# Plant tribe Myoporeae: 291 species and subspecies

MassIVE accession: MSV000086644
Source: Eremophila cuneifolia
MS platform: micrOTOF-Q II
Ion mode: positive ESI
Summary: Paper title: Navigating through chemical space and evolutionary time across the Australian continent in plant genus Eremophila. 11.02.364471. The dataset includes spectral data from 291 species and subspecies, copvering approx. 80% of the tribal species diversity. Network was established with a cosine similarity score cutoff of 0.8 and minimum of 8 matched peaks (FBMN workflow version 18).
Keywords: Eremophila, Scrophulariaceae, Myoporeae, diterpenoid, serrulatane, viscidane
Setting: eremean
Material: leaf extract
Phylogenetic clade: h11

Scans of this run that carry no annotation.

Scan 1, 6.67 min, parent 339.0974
69.0320 <46>
81.0345 <123>
85.0290 <57>
109.0319 <64>
117.0396 <35>
145.0297 <323>
146.0262 <61>
177.0549 <999>
178.0614 <100>
323.1810 <43>

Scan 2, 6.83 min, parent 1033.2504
163.0391 <999>
163.1025 <45>
164.0426 <109>
337.0882 <91>
355.1054 <54>
499.1227 <488>
500.1154 <107>
517.1370 <778>
517.3260 <54>
518.1439 <175>

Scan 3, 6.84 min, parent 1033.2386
163.0402 <999>
164.0413 <109>
337.0966 <82>
338.0935 <67>
355.1007 <110>
499.1267 <573>
500.1287 <148>
500.1789 <106>
501.1222 <106>
517.1332 <759>
518.1448 <210>
519.1400 <49>
649.1474 <52>
677.1306 <51>

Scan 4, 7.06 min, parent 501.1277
90.0479 <53>
105.0654 <42>
117.0321 <50>
163.0340 <49>
177.0545 <999>
178.0572 <155>
207.1371 <53>
221.1043 <41>
229.0539 <40>
297.0774 <59>
321.0928 <111>
321.1367 <68>
327.1753 <42>
339.1056 <55>

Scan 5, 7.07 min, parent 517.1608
89.0361 <11>
119.0449 <14>
127.0365 <23>
137.0560 <23>
145.0288 <58>
147.0423 <53>
163.0380 <63>
177.0551 <999>
178.0557 <96>
179.0678 <101>
179.1306 <12>
179.2083 <13>
195.0693 <15>
247.0599 <59>
249.0734 <20>
297.0694 <15>
299.0912 <19>
309.1507 <12>
311.0905 <17>
321.0979 <91>
323.0881 <12>
327.1253 <59>
328.1090 <11>
339.1106 <107>
340.0969 <12>
355.1181 <77>
356.1167 <18>
373.1241 <18>

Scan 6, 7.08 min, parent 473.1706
81.0402 <43>
85.0251 <50>
93.0710 <78>
121.1032 <48>
147.0833 <170>
147.1199 <49>
149.0963 <999>
150.0977 <181>
163.0433 <155>
167.1138 <46>
177.0530 <66>
293.1467 <111>
294.1372 <46>
311.1436 <135>
376.1761 <44>

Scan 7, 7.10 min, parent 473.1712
69.0341 <33>
79.0532 <41>
81.0313 <41>
93.0729 <51>
97.0242 <46>
121.1022 <89>
125.0597 <42>
145.0520 <51>
147.0810 <89>
149.0958 <999>
150.1058 <83>
161.0628 <33>
163.0397 <206>
164.0423 <43>
165.0852 <30>
167.1050 <120>
293.1406 <150>
311.1529 <40>
312.1983 <33>

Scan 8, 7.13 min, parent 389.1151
109.0293 <63>
125.0232 <141>
137.0611 <127>
145.0281 <155>
149.0617 <179>
157.0658 <115>
159.0434 <93>
173.0667 <85>
177.0551 <999>
183.1125 <56>
219.0650 <89>
247.0648 <81>
255.0943 <69>
257.1095 <67>
277.0781 <69>
279.1008 <177>
281.1086 <65>
283.1152 <89>
297.1188 <82>
307.0995 <154>
308.1081 <98>
317.1377 <60>
325.1143 <68>
326.1136 <55>
335.0883 <88>
343.1228 <156>
353.1067 <85>
371.0921 <56>

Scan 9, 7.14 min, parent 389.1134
121.0631 <115>
125.0246 <124>
137.0585 <96>
145.0233 <98>
149.0571 <196>
173.0621 <73>
177.0538 <999>
178.0923 <65>
195.0627 <88>
201.0525 <123>
201.0948 <67>
217.0745 <58>
217.1281 <59>
219.0568 <142>
227.1099 <134>
247.0650 <109>
255.1006 <125>
265.0834 <60>
279.1061 <83>
282.1248 <64>
299.1244 <83>
307.1025 <228>
309.1042 <75>
321.1210 <60>
325.1020 <190>
335.0867 <154>
343.1441 <88>
353.0962 <133>

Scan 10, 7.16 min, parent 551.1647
97.0572 <34>
125.0276 <29>
149.0587 <92>
163.0349 <67>
167.0700 <71>
171.9664 <28>
177.0544 <999>
178.0594 <130>
195.0667 <404>
196.0683 <44>
219.0593 <52>
229.0484 <36>
247.0609 <71>
248.0547 <31>
265.0710 <78>
307.0909 <32>
325.1031 <83>
326.1038 <37>
327.1248 <56>
335.0992 <33>
339.1104 <42>
343.1222 <90>
353.1099 <57>
353.2077 <30>
371.1093 <164>
389.1159 <34>
389.1823 <46>
390.1300 <28>

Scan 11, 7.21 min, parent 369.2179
71.0499 <335>
81.0672 <150>
109.1016 <211>
119.0871 <179>
121.1010 <522>
127.1137 <171>
143.1022 <220>
145.1010 <153>
155.0842 <186>
161.0977 <175>
165.0539 <268>
183.1181 <157>
185.1285 <170>
191.1024 <163>
191.1281 <154>
199.1455 <168>
201.1223 <144>
213.0878 <198>
217.1214 <184>
227.1425 <398>
229.1232 <242>
243.1356 <145>
269.1870 <247>
297.1854 <610>
298.1855 <224>
315.1967 <999>
316.1965 <167>
333.2025 <371>

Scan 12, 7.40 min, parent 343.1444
79.0540 <151>
81.0697 <35>
91.0533 <46>
93.0363 <42>
93.0695 <377>
94.0742 <81>
103.0546 <57>
105.0675 <65>
107.0508 <62>
111.0482 <39>
121.0646 <91>
121.1007 <372>
125.0624 <37>
131.0569 <115>
131.0831 <123>
149.0630 <57>
149.0955 <999>
150.0971 <54>
159.0435 <233>
160.0419 <37>
167.1114 <66>
172.0820 <37>
175.0374 <35>
175.0830 <42>
177.0538 <727>
178.0540 <111>
178.1340 <49>
271.2106 <34>
